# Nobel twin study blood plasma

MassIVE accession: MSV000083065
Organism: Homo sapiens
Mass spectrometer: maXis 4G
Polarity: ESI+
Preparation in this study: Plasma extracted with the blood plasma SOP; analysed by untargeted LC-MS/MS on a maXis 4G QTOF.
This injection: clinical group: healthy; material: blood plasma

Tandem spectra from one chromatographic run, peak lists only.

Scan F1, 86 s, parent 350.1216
```
113.0195,81
114.0871,104
130.9785,61
134.9764,75
140.0690,171
151.9996,81
156.9640,156
165.0508,101
169.0970,78
174.9915,58
186.9240,72
198.9926,118
202.0367,121
202.0671,110
211.0265,87
217.0082,95
257.9868,81
262.9837,75
269.1055,130
269.9778,118
277.0599,81
279.0773,69
281.0321,90
288.0786,81
304.9250,95
317.0654,66
319.7505,64
350.1231,1000
```

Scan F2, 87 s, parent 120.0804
```
79.0173,60
120.0804,1000
```

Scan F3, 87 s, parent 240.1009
```
114.9826,52
122.0533,107
129.0555,52
136.9483,61
139.0436,95
156.0683,73
158.0675,75
167.9722,57
176.9811,27
180.9919,88
183.0257,41
183.9906,177
184.1243,66
198.9785,61
202.0878,73
210.0866,48
212.1123,206
218.9744,61
219.0111,95
224.1026,136
235.1870,61
235.9542,41
240.1034,1000
```

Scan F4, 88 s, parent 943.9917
```
164.8274,53
208.1005,69
217.0777,57
242.1364,55
305.0531,61
331.9341,118
332.9546,61
361.1541,80
363.0208,76
408.4393,80
521.1330,69
529.0777,53
558.1794,53
568.8276,63
571.0497,57
650.0453,59
677.8766,72
686.0170,51
694.0117,55
715.8643,51
765.1965,57
776.1161,53
791.2682,67
805.7260,67
825.6973,80
837.2061,65
839.7115,59
943.9861,1000
```

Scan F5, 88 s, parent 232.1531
```
81.0707,58
84.0428,88
84.9578,66
85.0316,262
86.0943,168
102.9690,96
118.0644,110
122.9855,121
124.9998,69
125.9842,94
128.9485,88
141.9482,94
142.9653,113
157.9915,91
173.0761,141
180.9790,88
190.1534,69
193.0369,66
207.0466,66
211.0557,94
232.1544,1000
```

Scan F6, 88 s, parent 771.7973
```
110.0704,49
120.0635,31
120.0807,30
145.0575,31
178.0648,34
199.0727,49
217.0498,36
217.0826,124
225.1019,48
245.0763,205
256.0954,59
278.1234,29
316.1344,58
325.1367,34
344.0965,36
346.1323,29
356.9557,38
374.4275,35
391.6560,38
425.1763,46
555.2166,37
583.1178,31
603.8955,40
618.4174,37
633.2587,32
641.2535,45
729.5146,36
771.8000,1000
```

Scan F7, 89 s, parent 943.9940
```
213.0529,63
217.1674,66
267.0661,66
283.1313,93
291.0058,68
299.9029,156
311.0627,66
320.0948,68
337.1477,63
361.3727,102
391.6586,107
419.9979,90
467.9074,61
486.1660,132
490.9826,78
522.9102,76
545.1786,81
595.8149,115
629.7890,81
682.1331,90
742.0865,78
742.4810,76
768.1511,76
781.4134,66
789.9852,85
794.7839,61
935.4361,85
943.9974,1000
```

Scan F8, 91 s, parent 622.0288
```
146.0597,103
164.0345,36
188.0710,403
205.0998,332
206.0956,108
212.9214,32
226.9197,34
227.0857,39
227.9240,46
229.9211,54
267.9310,37
269.9341,43
287.9488,64
288.9368,32
353.9625,52
375.0221,35
391.9710,32
408.6694,44
411.9804,40
412.1287,43
415.9628,36
447.1369,38
457.9921,39
471.0699,33
477.9969,58
526.0580,33
540.0026,46
622.0328,1000
```

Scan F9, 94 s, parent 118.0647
```
91.0530,80
118.0646,1000
```

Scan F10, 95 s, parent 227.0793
```
87.0538,64
102.9683,88
110.0704,81
131.9732,88
142.9899,100
144.0772,114
155.1231,88
157.9936,74
163.9428,86
164.1092,88
168.0991,69
176.9752,119
182.0554,81
182.1315,133
204.9705,83
210.0505,74
227.0804,1000
```

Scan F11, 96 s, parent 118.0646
```
91.0535,15
94.0410,13
118.0643,1000
```

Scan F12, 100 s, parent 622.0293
```
122.0402,25
165.9410,25
167.9382,26
199.9955,25
244.1139,23
245.9320,28
246.9213,53
247.9312,62
267.9449,39
269.9380,42
285.9521,29
289.9461,26
310.9231,35
331.9523,37
349.9641,25
393.9737,51
415.9764,32
437.7244,25
475.9865,43
477.9976,53
484.6572,25
513.6572,25
524.4801,38
540.0005,113
558.0322,70
569.9745,24
593.3130,32
622.0303,1000
```

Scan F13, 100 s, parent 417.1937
```
123.0922,183
127.0354,147
127.0869,1000
130.0495,188
136.0835,156
149.0190,143
150.0618,188
155.0748,223
156.0759,362
177.0908,147
188.0722,156
195.0844,147
213.0863,245
220.9249,134
229.0419,138
239.0312,147
244.0767,223
253.0927,268
257.9952,196
263.0767,277
268.0789,143
323.1017,179
365.7391,170
367.1780,152
368.1545,442
369.1441,183
404.7142,156
415.3998,210
```

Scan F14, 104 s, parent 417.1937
```
111.0770,132
127.0873,1000
128.0894,267
130.0823,173
134.8738,120
139.1532,128
155.0834,741
156.0768,237
157.0041,117
174.1363,120
185.0891,132
195.0782,132
199.0006,143
205.1169,158
215.9634,139
252.1356,124
256.9182,132
257.8765,120
263.9767,173
295.0076,180
304.1326,105
307.0963,154
332.3990,105
350.9623,158
368.1547,180
369.1249,98
397.9237,128
417.1882,301
```

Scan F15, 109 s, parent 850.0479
```
126.0563,72
141.0014,75
180.9696,72
185.0565,68
204.0931,118
225.0530,90
229.9221,72
256.9510,77
274.0900,94
320.9164,72
347.0205,79
348.9639,77
404.9258,83
443.5103,83
444.0754,77
461.0969,72
558.0583,107
610.0983,86
635.9836,132
660.0736,75
692.9100,86
693.9886,107
745.0414,81
764.6358,81
808.0032,1000
809.0056,173
820.8006,99
850.0365,243
```

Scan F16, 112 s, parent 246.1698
```
82.9453,12
85.0273,473
86.0693,32
109.0937,18
129.0822,25
144.1001,20
145.9689,17
152.0216,26
156.8865,15
158.0075,16
158.9961,21
163.9404,17
177.0192,15
187.0990,120
188.0758,27
202.0482,19
202.1472,28
203.9646,26
216.0525,17
222.9927,16
225.0512,23
227.1008,20
228.1654,15
228.2056,24
234.9428,24
235.0759,22
246.1715,1000
```

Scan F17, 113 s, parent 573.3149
```
95.0076,42
112.0885,82
152.1087,42
170.1099,44
173.0983,63
188.0768,54
192.1112,90
196.1170,74
199.0694,51
209.1440,86
257.1721,54
276.0024,41
309.0020,52
320.1619,229
351.1372,58
368.1128,44
382.8702,45
404.6641,58
408.1848,45
408.2258,50
417.2112,44
505.1490,44
525.4789,63
540.4556,61
557.2339,49
561.6832,45
570.2960,63
573.3201,1000
```

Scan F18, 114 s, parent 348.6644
```
127.0877,574
134.0416,170
149.0954,113
155.0799,228
156.0824,88
186.0979,104
192.0897,118
193.9482,168
203.0596,85
209.9605,99
213.0856,159
227.1052,82
230.9664,168
231.0965,1000
233.0689,88
234.0154,85
246.8753,93
253.0433,82
268.8799,124
279.9401,104
283.1363,102
284.1626,91
293.1497,93
310.1375,88
312.1667,179
321.0762,104
321.1613,107
348.6648,102
```

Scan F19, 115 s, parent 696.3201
```
127.0865,337
128.0917,56
155.0800,367
181.1334,94
185.0958,55
213.0894,112
213.1386,39
231.0975,71
238.1506,33
254.1684,33
310.1388,145
321.1583,32
341.1820,34
349.1559,40
367.1619,228
369.1782,32
381.2178,66
397.1750,34
418.2249,32
421.2113,41
438.2348,131
439.2423,33
448.2224,83
466.2316,421
467.2313,108
468.2500,35
542.2385,38
696.3210,1000
```

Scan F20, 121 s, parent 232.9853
```
84.9594,252
115.9590,265
125.9834,173
132.8993,142
142.9993,137
143.9917,301
145.0177,150
153.0418,53
155.1217,137
166.9616,128
187.0042,146
189.1634,142
189.9958,208
191.9127,119
193.0874,142
217.1013,93
232.9889,1000
```

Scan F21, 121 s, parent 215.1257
```
78.0029,96
84.9606,75
99.0798,65
113.9632,90
151.1061,67
163.0036,69
174.8986,65
176.9066,114
199.1294,65
208.9940,81
211.0048,53
215.1250,1000
```

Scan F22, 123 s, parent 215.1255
```
123.0703,27
128.9875,67
139.0070,69
142.9763,69
149.9427,52
152.9995,86
153.9860,79
158.9276,91
163.0661,114
170.0813,79
171.0072,94
189.0837,133
191.0306,81
198.1814,27
215.1256,1000
```

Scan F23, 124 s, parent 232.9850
```
85.0635,144
125.9377,126
125.9859,176
143.9995,153
150.9368,54
153.0275,279
187.0356,135
188.1255,131
191.0168,171
199.0847,153
209.1645,131
223.0117,176
232.9841,1000
```

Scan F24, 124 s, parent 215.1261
```
116.9615,64
131.9295,168
133.1062,104
135.0654,72
141.0719,72
146.0592,147
149.0555,91
149.9433,133
151.1505,56
151.9328,96
155.0681,64
157.9644,48
167.0229,101
169.9518,88
171.1081,104
174.9582,85
188.1130,101
190.9881,96
197.1910,59
198.1071,64
199.0954,91
215.1260,1000
```

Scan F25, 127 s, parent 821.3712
```
79.1117,289
185.1273,296
195.1098,244
201.0906,267
201.1211,385
230.1520,222
234.9849,222
247.0198,244
252.9958,237
254.0369,296
258.8900,333
277.1210,222
282.1170,237
338.0905,333
349.1154,267
423.1346,341
458.9863,281
584.2417,296
587.3008,259
627.1703,252
718.8456,303
730.9077,303
734.3414,252
777.8423,326
783.8589,829
793.2775,259
799.5364,274
821.3671,1000
```

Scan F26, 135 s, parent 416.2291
```
89.0598,114
93.0320,104
123.1159,228
124.1174,145
132.1005,118
159.0622,104
174.9672,128
184.0697,170
186.0795,100
202.1050,637
209.1181,284
216.1230,273
217.0827,114
217.1292,159
226.0754,183
232.0856,228
232.9540,211
236.1146,149
243.0705,100
244.0842,263
269.9850,100
298.1923,121
330.0593,111
348.0179,100
355.2339,104
389.1454,152
414.2746,152
416.2275,1000
```

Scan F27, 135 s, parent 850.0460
```
138.0570,63
167.9345,68
245.9331,154
248.9093,93
299.9188,81
320.9390,79
332.9084,72
359.9368,59
373.9857,72
444.1929,61
451.1597,68
451.9563,61
543.0845,68
544.0000,88
563.9669,115
565.0368,72
597.6595,89
622.9532,68
647.5800,68
648.9799,64
655.9716,81
664.0157,59
696.2216,63
728.7826,61
807.8218,77
808.0015,1000
809.0272,123
850.0519,165
```

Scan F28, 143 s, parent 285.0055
```
84.9607,137
105.0411,94
117.0581,113
131.0014,149
143.0741,305
143.1000,119
145.0786,128
159.2018,137
162.9721,91
182.0184,98
187.0600,116
189.0240,98
209.0682,107
217.0416,125
218.0781,116
223.9666,302
225.9678,219
226.1326,104
227.0574,131
236.9981,91
246.9939,107
265.9362,110
265.9782,299
266.9847,281
267.1223,110
267.9808,1000
283.1348,122
285.0042,125
```

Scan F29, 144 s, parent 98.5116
```
76.0163,77
77.9987,382
79.9957,188
86.0052,97
87.0042,188
96.0087,1000
```

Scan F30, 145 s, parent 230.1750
```
99.0422,117
105.0682,102
122.9866,190
123.0761,234
123.1184,156
141.0253,190
145.0159,166
149.9394,107
159.9669,122
160.9646,127
161.0161,156
166.1561,366
169.1015,102
173.0780,166
182.9552,166
184.1692,1000
185.0264,181
186.9517,137
186.9832,171
189.9951,171
191.0344,102
205.0182,107
206.9766,127
206.9889,156
207.9678,161
211.0671,171
211.1002,107
230.1777,625
```
